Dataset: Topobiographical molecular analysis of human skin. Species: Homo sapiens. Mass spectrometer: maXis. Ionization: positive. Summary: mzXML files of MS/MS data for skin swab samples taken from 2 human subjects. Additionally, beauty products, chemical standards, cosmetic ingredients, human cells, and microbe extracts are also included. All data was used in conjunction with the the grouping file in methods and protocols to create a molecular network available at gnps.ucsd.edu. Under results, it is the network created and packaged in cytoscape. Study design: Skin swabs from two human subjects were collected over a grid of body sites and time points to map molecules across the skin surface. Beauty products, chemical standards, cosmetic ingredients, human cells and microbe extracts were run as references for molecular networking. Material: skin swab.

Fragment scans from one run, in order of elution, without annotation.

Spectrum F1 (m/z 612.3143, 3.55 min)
610.2396,122; 472.2704,110; 379.1858,161; 365.7250,94; 361.1789,157; 349.1815,232; 331.1694,240; 308.1749,134; 307.1684,323; 301.1751,142; 295.0997,240; 284.1725,197; 283.1678,1000; 279.1422,91; 259.0823,165; 225.1055,91; 221.1468,94; 185.1382,94; 150.0739,161; 133.0484,232; 115.0408,134; 107.0485,378

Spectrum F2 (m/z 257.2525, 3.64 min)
255.1565,456; 255.1146,304; 237.1094,253; 231.0503,266; 229.0360,329; 215.2013,266; 209.1478,253; 207.1429,279; 201.1812,329; 187.1763,253; 181.0946,253; 159.1373,279; 145.1243,392; 135.1141,481; 133.0266,304; 131.1077,241; 129.0892,266; 124.1099,266; 123.1174,291; 104.0828,304; 103.0751,1000; 97.0688,279

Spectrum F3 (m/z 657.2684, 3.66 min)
649.3584,98; 641.2977,84; 615.7147,84; 561.2961,84; 502.1205,88; 457.9241,88; 440.2631,84; 378.2247,88; 363.1493,119; 343.1610,95; 343.1024,189; 243.1725,102; 221.1387,95; 221.1112,91; 201.0647,88; 199.0604,91; 182.0529,105; 181.0484,1000; 179.0772,84; 149.0579,123; 117.0697,147; 107.0485,84

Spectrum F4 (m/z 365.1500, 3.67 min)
363.1782,556; 348.1807,408; 345.2266,1000; 321.1839,408; 317.2021,370; 314.1184,370; 313.2487,426; 305.0688,370; 268.1253,426; 249.2588,426; 249.1458,408; 195.0984,574; 192.1056,370; 178.0706,352; 175.1184,352; 163.1094,370; 150.9806,352; 135.0798,370; 117.0913,370; 113.0943,352; 111.0779,426; 99.0414,370

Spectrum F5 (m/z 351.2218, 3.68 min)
349.3763,281; 349.1967,1000; 349.1620,415; 333.2093,232; 332.1939,232; 297.2852,244; 265.0934,281; 246.0737,232; 241.0010,268; 223.1351,256; 214.0381,232; 207.1337,183; 165.0934,268; 147.0780,439; 125.0975,244; 107.0857,390; 95.0501,293

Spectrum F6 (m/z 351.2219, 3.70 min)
349.3020,192; 349.1977,1000; 349.1619,712; 339.9461,202; 332.0743,211; 325.2694,221; 318.9786,269; 315.2117,231; 313.1748,240; 308.2650,260; 306.9330,260; 255.0932,211; 246.0581,192; 209.1191,202; 183.0989,211; 168.0957,192; 165.0883,202; 157.0849,240; 148.1142,269; 125.0508,202; 121.0984,211; 113.0584,202

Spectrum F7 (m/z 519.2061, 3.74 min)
517.2697,884; 507.4900,961; 496.9219,846; 476.0629,807; 460.0541,807; 455.1462,923; 436.5045,923; 424.9719,884; 342.9146,1000; 333.1659,807; 318.1165,769; 304.1322,730; 302.0865,730; 299.1152,730; 285.1466,923; 265.0482,1000; 233.0705,769; 219.1145,846; 177.1275,961; 149.0570,730; 147.1180,769; 137.0558,769

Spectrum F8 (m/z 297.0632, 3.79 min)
295.1895,102; 275.2551,451; 259.1786,85; 258.2535,149; 257.2466,1000; 257.0085,98; 255.0080,136; 239.2389,315; 239.0926,105; 211.0008,109; 210.1188,190; 209.1181,502; 201.1804,92; 200.9863,112; 191.1095,132; 160.9735,122; 155.1053,88; 145.1052,88; 143.1076,156; 125.0553,85; 123.1160,125; 109.0963,102

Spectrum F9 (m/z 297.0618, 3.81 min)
295.1856,122; 295.1586,173; 276.2567,118; 275.2577,133; 258.2527,162; 257.2473,1000; 256.9958,92; 239.2372,199; 239.0914,89; 210.1202,140; 209.1171,258; 201.1833,103; 200.9880,140; 193.0830,100; 191.1171,118; 186.9824,96; 181.1670,85; 177.0535,103; 171.0681,92; 147.0878,85; 129.0667,85; 111.0843,85

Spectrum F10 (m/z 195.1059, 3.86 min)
193.1591,51; 193.0138,51; 177.1248,51; 177.0899,147; 175.1523,65; 173.0996,58; 154.0646,55; 152.0795,46; 148.0392,48; 138.0982,48; 135.1141,67; 131.0847,53; 124.9619,48; 124.0479,58; 123.0439,176; 107.0830,65; 106.0359,154; 105.0702,51; 105.0328,1000

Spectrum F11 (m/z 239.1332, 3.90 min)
237.1023,56; 228.1134,69; 201.1861,53; 201.0846,53; 195.1799,50; 183.0800,63; 164.0816,198; 163.0748,1000; 151.1054,56; 148.1192,50; 147.0757,50; 141.0908,63; 139.1118,58; 134.0629,58; 125.0576,69; 124.1167,53; 123.0425,69; 118.8382,53; 111.1187,69; 106.0344,61; 105.0332,537; 95.0850,61

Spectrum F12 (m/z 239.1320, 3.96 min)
237.1027,51; 165.0834,65; 164.0787,456; 163.0749,1000; 135.0453,51; 121.1051,81; 121.0636,76; 109.1025,54; 106.0376,73; 105.0337,585; 95.0824,59

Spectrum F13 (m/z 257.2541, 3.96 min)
255.1728,65; 245.1081,65; 201.1829,62; 195.1799,62; 181.0841,62; 180.9156,65; 177.1620,74; 167.1050,68; 164.0792,194; 163.0752,1000; 162.8786,68; 161.1300,65; 135.1133,65; 132.9327,62; 125.1026,92; 123.1131,62; 121.1008,65; 115.0757,74; 106.0360,83; 105.0340,388; 103.0737,71; 95.0893,80

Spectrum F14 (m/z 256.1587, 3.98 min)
239.1260,66; 217.0827,52; 198.0485,41; 189.0870,43; 165.0895,50; 164.0795,219; 163.0753,1000; 131.1166,43; 125.0976,67; 117.0919,67; 105.0336,385; 103.0751,79; 91.0518,71

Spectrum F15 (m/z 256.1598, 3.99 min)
164.0775,122; 163.0750,1000; 117.0892,49; 105.0332,132

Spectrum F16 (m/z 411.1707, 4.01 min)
409.2569,656; 409.2249,969; 409.0095,687; 377.2371,625; 377.1780,656; 369.9921,718; 309.1141,812; 299.1704,687; 291.0759,750; 284.9554,812; 269.1097,812; 236.0821,656; 212.1519,687; 191.0358,687; 185.1302,1000; 159.0347,750; 155.1054,781; 137.0931,687; 133.1024,750; 110.0703,812; 107.0810,687; 102.0457,656

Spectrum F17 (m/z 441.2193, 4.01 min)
439.2133,1000; 407.2743,447; 395.0063,490; 371.1955,638; 369.1513,490; 351.1851,447; 322.1113,490; 311.2010,490; 301.1682,490; 299.1738,447; 297.1655,574; 261.1495,468; 261.1029,468; 251.1932,426; 236.0852,490; 235.1209,553; 191.0716,490; 175.1305,766; 154.1042,490; 151.1201,553; 147.0444,426; 117.0892,426

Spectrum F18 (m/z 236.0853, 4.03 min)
233.0312,65; 224.1104,60; 217.1031,123; 214.0833,116; 208.0741,60; 199.0951,63; 189.0494,63; 181.0390,116; 163.0758,1000; 163.0258,63; 157.0145,68; 155.0715,158; 145.0156,158; 139.0058,60; 135.0823,60; 134.0606,63; 133.0336,68; 123.0085,58; 117.0884,103; 111.0460,95; 109.1088,63; 105.0321,329

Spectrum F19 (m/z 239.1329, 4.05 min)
164.0789,102; 163.0754,1000; 117.0911,130; 105.0333,177

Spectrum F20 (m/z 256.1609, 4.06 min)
195.1161,41; 164.0771,107; 163.0754,1000; 125.0932,43; 117.0893,127; 106.0370,40; 105.0325,142

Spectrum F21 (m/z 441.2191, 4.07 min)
439.2298,940; 425.3039,1000; 423.2402,697; 397.1548,697; 388.9760,758; 374.2031,636; 371.7649,849; 369.1538,849; 331.7342,697; 310.0481,667; 261.1093,697; 255.0998,636; 213.0650,727; 209.1078,636; 183.0962,667; 183.0585,788; 178.9926,606; 177.1091,606; 163.0791,606; 147.0396,667; 146.0913,697; 117.0913,636

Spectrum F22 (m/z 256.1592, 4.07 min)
239.1251,137; 237.1617,48; 205.1791,50; 191.0551,48; 178.9969,64; 176.0523,53; 167.0664,46; 165.0732,46; 164.0790,217; 163.0743,1000; 143.1053,46; 138.1567,48; 137.1327,53; 135.1133,46; 125.0531,48; 123.0426,43; 118.1012,64; 117.0904,208; 116.9967,50; 106.0344,50; 105.0328,231; 96.0881,55

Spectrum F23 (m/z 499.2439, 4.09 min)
499.2476,114; 497.2363,117; 496.2531,53; 451.1512,51; 443.1913,56; 433.0017,51; 429.2617,53; 371.2168,58; 311.3026,58; 305.1699,56; 286.1346,53; 279.1191,71; 262.1128,289; 261.1091,1000; 261.0370,53; 259.0941,53; 191.1100,51; 179.0006,51; 163.0715,53; 156.0526,58; 147.0420,53; 143.0601,51

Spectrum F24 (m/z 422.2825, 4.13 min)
420.2391,73; 407.2503,102; 389.2404,105; 388.2422,276; 387.2367,1000; 383.1671,73; 370.2343,76; 369.2280,263; 367.2324,73; 361.2336,60; 332.2233,63; 321.9936,60; 245.1382,387; 228.1336,79; 217.1418,108; 189.1108,86; 171.1031,63; 139.0532,67; 127.0061,63; 125.0956,60; 117.0548,70; 107.0872,70

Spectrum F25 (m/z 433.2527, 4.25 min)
433.2523,255; 431.2361,68; 416.2327,186; 415.3582,68; 415.2305,484; 400.0082,71; 398.2296,137; 397.2228,161; 371.1016,81; 304.0731,65; 285.0793,75; 246.1375,152; 245.1383,1000; 228.1290,84; 227.1286,450; 226.0669,71; 221.0669,65; 213.0532,71; 193.0883,68; 172.1034,96; 171.1019,149; 131.1051,68

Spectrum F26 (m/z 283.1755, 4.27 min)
281.1732,79; 281.1405,98; 265.2457,137; 252.0857,68; 247.2417,76; 236.1004,68; 229.2151,112; 223.2056,79; 211.1308,71; 189.1270,355; 188.0959,87; 163.1463,71; 159.1174,68; 139.1141,68; 137.1369,66; 135.1146,126; 115.0735,71; 108.0512,109; 107.0492,1000; 103.0765,71; 97.1015,74; 96.0900,71

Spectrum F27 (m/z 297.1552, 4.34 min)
282.0529,117; 281.0536,92; 276.0865,96; 275.2573,167; 275.1704,104; 275.1045,96; 258.2480,121; 257.2470,1000; 257.1073,100; 256.1072,96; 239.2375,125; 239.0913,192; 150.0636,88; 147.0781,88; 141.1592,88; 139.1117,108; 133.0660,162; 129.0938,88; 118.0052,108; 107.0497,746; 103.0745,96; 97.0649,104

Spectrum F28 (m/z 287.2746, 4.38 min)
285.2780,192; 270.2426,206; 258.1030,73; 253.1380,67; 248.0051,108; 228.2215,84; 227.2210,323; 226.2148,1000; 209.1250,70; 187.1700,67; 169.1596,67; 163.1451,70; 155.1053,113; 154.1338,105; 149.1347,70; 141.1640,67; 135.1170,90; 131.9740,73; 129.0712,67; 121.0592,73; 109.0610,76; 96.0881,73

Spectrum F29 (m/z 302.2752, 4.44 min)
288.9191,63; 286.2892,52; 285.2750,68; 284.2535,155; 268.2524,70; 267.2511,135; 266.2473,1000; 264.2332,68; 248.2395,74; 236.2352,148; 235.0689,52; 234.2267,50; 230.0060,50; 226.2195,50; 225.1464,79; 183.1716,120; 153.0904,50; 137.0605,52; 129.0554,50; 128.9628,48; 109.1015,50; 93.0584,52

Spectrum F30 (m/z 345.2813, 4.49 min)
343.2238,40; 328.2776,51; 300.1372,47; 299.2664,58; 291.1955,53; 249.1271,42; 233.0462,40; 227.2190,242; 226.2158,1000; 218.1062,44; 206.1341,40; 182.1369,40; 177.0957,47; 163.0766,175; 105.0349,136

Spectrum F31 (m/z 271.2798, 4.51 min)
269.1584,69; 255.2076,73; 254.2477,139; 249.0142,69; 244.0974,69; 241.2348,69; 240.2313,1000; 237.2136,77; 234.2040,99; 225.1085,73; 214.1836,69; 211.9867,84; 207.1000,80; 183.1714,69; 177.0296,88; 161.9891,91; 148.1239,69; 130.0919,73; 121.1029,91; 99.0454,146; 97.9916,69; 95.0859,84

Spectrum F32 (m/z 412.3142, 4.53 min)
410.2285,805; 409.2063,527; 395.3579,583; 394.6743,639; 379.2442,889; 369.1779,555; 361.2328,500; 352.0312,555; 340.9294,527; 312.8971,555; 290.9904,500; 270.0856,555; 251.1973,833; 227.1735,694; 185.9941,555; 183.8825,583; 149.0983,527; 147.0829,639; 143.9890,722; 141.0884,1000; 136.1148,722; 109.0651,611

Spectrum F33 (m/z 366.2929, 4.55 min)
364.1335,243; 350.2649,252; 349.2577,450; 333.2311,234; 308.2738,369; 307.2703,1000; 267.2731,207; 263.2158,243; 262.2136,856; 240.2289,333; 233.1831,207; 215.1662,369; 206.0770,180; 176.1340,180; 157.1224,657; 142.0772,207; 135.1215,180; 126.0519,486; 115.0756,225; 99.0801,198; 97.0649,198; 95.0482,207

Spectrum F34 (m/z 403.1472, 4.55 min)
401.1879,719; 372.1058,719; 357.0811,656; 336.9542,656; 329.9367,750; 329.0643,813; 317.0428,656; 315.0473,781; 311.0480,1000; 310.0443,719; 302.0770,907; 291.2521,688; 257.0753,656; 254.0623,719; 239.0697,875; 226.2164,750; 215.0836,688; 165.0500,625; 161.0971,719; 158.1132,719; 105.0702,719; 81.0526,625

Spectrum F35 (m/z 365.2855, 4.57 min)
362.7694,200; 362.2921,67; 350.2603,138; 349.2574,289; 322.2895,60; 321.2860,115; 308.2733,248; 308.1778,57; 307.2706,788; 263.2131,146; 262.2126,1000; 241.2363,72; 240.2314,384; 215.1647,91; 205.1191,64; 200.1327,67; 181.1268,62; 177.0957,62; 158.1237,57; 157.1217,482; 126.0526,358; 99.0789,105

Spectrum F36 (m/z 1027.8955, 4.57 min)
1025.6653,67; 961.5563,58; 915.6758,67; 823.8232,64; 822.4828,58; 814.9339,58; 741.2671,64; 687.5941,117; 686.5856,335; 685.5818,665; 603.1163,58; 371.2320,61; 365.2745,184; 345.3044,58; 343.2925,394; 262.2130,90; 242.2388,58; 241.2338,178; 240.2315,1000; 201.0901,55; 126.0533,76; 117.0633,64

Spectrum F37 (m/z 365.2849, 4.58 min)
363.2104,96; 362.9964,82; 361.3959,79; 350.2642,129; 349.2554,329; 327.6980,100; 308.2709,132; 307.2708,771; 271.1846,93; 263.2216,211; 262.2123,1000; 215.1678,186; 193.1382,93; 181.0867,79; 165.0654,79; 158.1261,139; 157.1227,761; 131.0847,82; 126.0518,318; 117.0913,129; 116.0802,82; 115.0778,118

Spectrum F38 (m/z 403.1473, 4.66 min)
401.2249,619; 389.8662,365; 388.1121,777; 375.1071,651; 373.0888,508; 343.0801,397; 343.0530,777; 314.0678,413; 313.0708,825; 312.0585,730; 294.0512,365; 274.1160,397; 259.0601,666; 225.1442,397; 213.1183,444; 183.0256,1000; 169.0224,397; 168.0030,365; 165.0549,381; 163.0722,397; 148.0495,413; 147.0443,381

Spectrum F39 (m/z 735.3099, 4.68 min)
693.3245,274; 692.8167,384; 691.3041,1000; 574.3195,274; 566.9960,315; 543.2556,288; 538.2964,370; 525.2350,438; 456.7635,343; 435.1844,288; 434.2144,301; 428.4708,301; 423.1907,274; 383.2382,274; 273.1623,274; 243.1539,329; 221.1349,370; 219.1379,329; 212.1256,384; 188.1040,274; 185.7852,288; 153.0889,288

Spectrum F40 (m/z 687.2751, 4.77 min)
672.3929,1000; 509.3008,893; 438.1631,786; 407.9161,1000; 392.2487,750; 388.1094,822; 356.0637,750; 349.9972,857; 344.1304,750; 331.2199,714; 311.1585,714; 291.2113,928; 287.1408,786; 222.7936,714; 221.1379,714; 215.0719,714; 177.1104,822; 170.0916,1000; 146.0959,857; 131.0672,1000; 117.0926,928; 113.0605,893

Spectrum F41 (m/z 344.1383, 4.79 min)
334.1572,135; 313.1960,135; 307.1978,135; 282.0963,140; 273.0663,234; 260.0965,135; 255.0529,216; 254.2463,374; 251.0794,480; 240.2311,1000; 224.1162,135; 163.0764,801; 159.0496,140; 155.0703,561; 145.0159,140; 137.1000,135; 113.0626,129; 105.0314,135; 101.9954,152; 100.9899,140; 96.9768,135; 95.8757,129

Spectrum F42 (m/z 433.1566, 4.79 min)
403.0982,1000; 400.1211,269; 383.8481,280; 373.0507,301; 371.1974,280; 359.0684,441; 357.0665,280; 345.0608,860; 331.2163,269; 327.0467,333; 317.0650,559; 299.0508,721; 289.0669,549; 286.0469,312; 273.0861,280; 246.1392,290; 243.0703,269; 211.0249,355; 166.0886,269; 165.0194,387; 146.0623,280; 110.0389,280

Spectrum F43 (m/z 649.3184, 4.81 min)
647.4451,321; 542.6368,248; 495.0623,202; 438.1717,211; 412.1676,202; 397.2418,202; 347.1985,220; 337.1000,477; 296.1552,202; 265.1679,202; 239.1221,220; 221.1409,257; 217.1080,330; 199.1271,239; 173.0806,358; 168.1064,229; 155.0692,1000; 146.0890,229; 137.0632,229; 127.0732,220; 113.0563,312; 111.0439,541

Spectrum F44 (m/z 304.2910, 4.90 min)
302.1658,386; 289.2198,579; 286.2716,667; 285.2785,667; 285.2035,439; 269.1681,491; 269.0148,439; 268.2659,912; 268.2165,439; 258.0644,404; 256.2637,1000; 238.2496,439; 236.2010,404; 199.0877,474; 193.0994,544; 181.0892,386; 127.0440,386; 125.0597,404; 124.0457,386; 123.0416,719; 113.0563,386; 101.0618,421

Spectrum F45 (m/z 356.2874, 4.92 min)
313.3084,113; 313.1993,103; 299.2078,113; 298.2119,147; 297.2047,667; 295.1982,113; 283.1590,103; 262.1332,103; 255.1725,103; 239.8726,98; 219.1731,1000; 203.1363,118; 195.1758,279; 183.0959,103; 164.0909,108; 163.0749,181; 162.1358,103; 149.0107,103; 139.0504,319; 129.0801,123; 121.0388,279; 93.0468,93

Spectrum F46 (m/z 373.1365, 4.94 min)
359.1088,588; 358.0978,794; 333.2129,588; 327.1725,588; 321.2444,706; 317.9071,735; 307.1385,588; 296.8670,617; 271.0589,647; 265.0998,706; 253.0301,647; 238.1422,588; 216.0760,617; 201.0082,706; 183.0262,853; 180.1273,735; 175.0958,588; 168.0045,1000; 145.0644,617; 135.1122,559; 135.0752,588; 135.0452,647

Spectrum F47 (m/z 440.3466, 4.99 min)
421.2992,527; 397.1307,527; 388.2701,606; 383.2641,527; 370.7111,500; 337.3010,553; 323.2396,553; 297.1721,527; 289.7780,579; 289.1658,606; 284.1972,527; 279.2255,1000; 245.1048,579; 239.1602,500; 230.1959,500; 226.0729,527; 215.0894,553; 206.1255,553; 184.9462,527; 147.1287,579; 135.1215,553; 117.0719,527

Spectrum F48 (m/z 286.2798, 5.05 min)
286.2801,57; 269.2646,141; 268.2639,1000; 262.8937,42; 250.2518,51; 239.2530,50; 238.2502,135; 197.1864,47; 125.0953,54; 121.1020,60; 95.0851,50

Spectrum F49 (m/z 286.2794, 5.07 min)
286.2830,86; 270.2718,76; 269.2657,188; 268.2612,1000; 265.2618,56; 261.2361,56; 255.1441,64; 250.2535,54; 249.2558,59; 242.0701,54; 221.1054,54; 201.1747,64; 196.1894,71; 192.0896,66; 191.1731,59; 187.0720,54; 184.1305,51; 167.1434,54; 139.1164,61; 111.1156,51; 109.1046,61; 99.0850,66

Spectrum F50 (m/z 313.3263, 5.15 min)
295.1331,117; 286.6897,117; 281.2155,135; 277.2224,123; 269.2661,187; 268.2634,1000; 257.0914,111; 248.2117,129; 231.0958,111; 214.1371,117; 203.1054,111; 202.0753,123; 195.1382,117; 167.1049,117; 156.0426,129; 153.0939,140; 149.0615,140; 135.0823,117; 127.0329,135; 105.0326,205; 97.9897,117

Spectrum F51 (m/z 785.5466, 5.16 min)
372.3300,222; 371.3263,849; 269.2666,184; 268.2633,1000

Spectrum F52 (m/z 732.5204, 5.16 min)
437.1909,104; 415.2100,62; 357.2467,53; 321.2020,53; 320.3029,73; 319.3041,228; 319.1410,71; 318.2992,1000; 317.3260,111; 316.3196,350; 300.2933,109; 290.2082,53; 282.2789,73; 270.2818,60; 264.2652,53; 225.0758,49; 207.1430,49; 200.1384,58; 160.1070,49; 152.1507,58; 131.0461,60; 106.0835,49

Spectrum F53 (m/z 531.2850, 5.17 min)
529.2618,63; 397.2040,124; 307.1220,101; 277.1860,69; 266.1856,63; 263.1276,124; 247.1229,61; 243.1138,58; 207.1030,56; 205.0395,58; 168.1449,61; 145.1005,74; 135.0730,58; 133.0646,172; 120.0882,235; 119.0856,1000; 116.0845,106; 115.0522,56; 112.0797,63; 112.0481,58; 107.0856,119; 104.0619,90

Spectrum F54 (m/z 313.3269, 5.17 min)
296.2613,449; 295.2298,408; 294.2662,408; 279.2309,428; 271.2567,449; 269.2665,755; 268.2615,1000; 268.1874,571; 257.2253,531; 194.0926,428; 193.1603,408; 185.1194,428; 171.1331,449; 168.0675,449; 165.0884,388; 149.0596,837; 147.1143,592; 139.1188,408; 138.1403,449; 137.0931,469; 111.1178,531; 95.0851,469

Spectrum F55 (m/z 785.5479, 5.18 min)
372.3275,154; 371.3273,1000; 320.7035,45; 269.2676,143; 268.2635,967

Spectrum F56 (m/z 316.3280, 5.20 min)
314.3226,228; 313.2770,139; 306.1430,133; 300.2907,267; 296.2228,117; 282.2794,139; 269.3248,106; 269.2649,89; 243.2160,111; 243.1261,128; 224.0389,106; 195.1088,122; 190.0368,117; 181.1616,106; 179.1389,122; 167.1086,106; 165.0967,133; 149.0861,111; 149.0590,1000; 105.0359,100

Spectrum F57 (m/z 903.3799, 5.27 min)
900.9479,846; 900.5762,538; 887.4060,654; 887.3568,538; 881.4333,846; 852.4749,884; 809.3192,846; 809.2174,1000; 799.2491,884; 785.4040,769; 725.3475,846; 664.4160,731; 525.2124,731; 509.1530,769; 293.2098,769; 281.0255,731; 250.8214,808; 199.1131,846; 181.0706,808

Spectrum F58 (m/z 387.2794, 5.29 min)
371.2607,692; 367.1025,885; 350.6820,1000; 345.1662,731; 329.2040,923; 328.1877,808; 326.1198,808; 324.3378,846; 324.1732,846; 323.2253,769; 297.0795,808; 242.1072,846; 211.1307,731; 197.0759,961; 193.0027,885; 185.1244,769; 175.1459,769; 175.0933,769; 157.1198,923; 145.0980,808

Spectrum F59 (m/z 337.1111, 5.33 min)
335.2174,1000; 317.1757,167; 298.0811,144; 294.2217,189; 279.1738,189; 257.2507,220; 253.1145,167; 233.0431,159; 228.0412,152; 223.1262,197; 218.0328,152; 212.0620,144; 197.0787,174; 187.1209,189; 167.0432,144; 165.0603,167; 158.9619,144; 151.1004,152; 143.9937,152; 139.9595,159; 132.0767,159

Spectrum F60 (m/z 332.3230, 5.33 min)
314.3073,49; 296.2881,40; 296.1893,49; 267.0359,52; 263.2307,45; 262.0754,47; 251.1363,49; 249.2307,45; 243.2036,45; 220.2135,49; 209.9508,47; 181.1268,54; 177.0322,49; 153.0422,47; 151.1444,54; 150.0628,193; 149.1322,54; 149.0591,1000; 137.0209,45; 133.0679,64; 106.0356,78; 105.0334,367

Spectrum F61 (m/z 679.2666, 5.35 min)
659.3826,91; 647.3740,100; 633.7029,137; 572.7006,100; 505.2171,100; 467.2072,100; 407.9884,100; 391.1076,95; 389.2462,112; 383.2446,91; 367.2434,100; 366.1375,369; 365.1340,1000; 363.1841,104; 338.1024,158; 337.1020,398; 332.1831,100; 249.0517,104; 194.0980,91; 149.0602,112; 117.0891,129; 110.0723,100

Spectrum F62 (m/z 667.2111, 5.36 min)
665.3241,60; 664.4823,55; 637.5524,53; 566.0968,50; 524.2831,53; 520.2551,53; 508.1842,53; 507.7585,55; 467.9897,50; 399.1062,50; 375.2148,55; 355.0772,122; 354.0838,243; 353.0788,1000; 326.1126,55; 300.0201,50; 273.0177,60; 265.0739,53; 152.0182,48; 149.0584,79; 124.0833,57; 114.1072,57

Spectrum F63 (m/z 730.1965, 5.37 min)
528.6854,81; 514.7534,112; 493.1220,78; 457.0780,74; 437.2207,112; 435.0826,135; 434.0726,1000; 418.0633,74; 417.0728,236; 416.0633,784; 337.1022,135; 316.3246,78; 275.0450,88; 256.0340,101; 249.0372,74; 215.0192,172; 191.1346,74; 179.0014,142; 162.0050,91; 150.0619,125; 149.0603,456; 105.0335,365
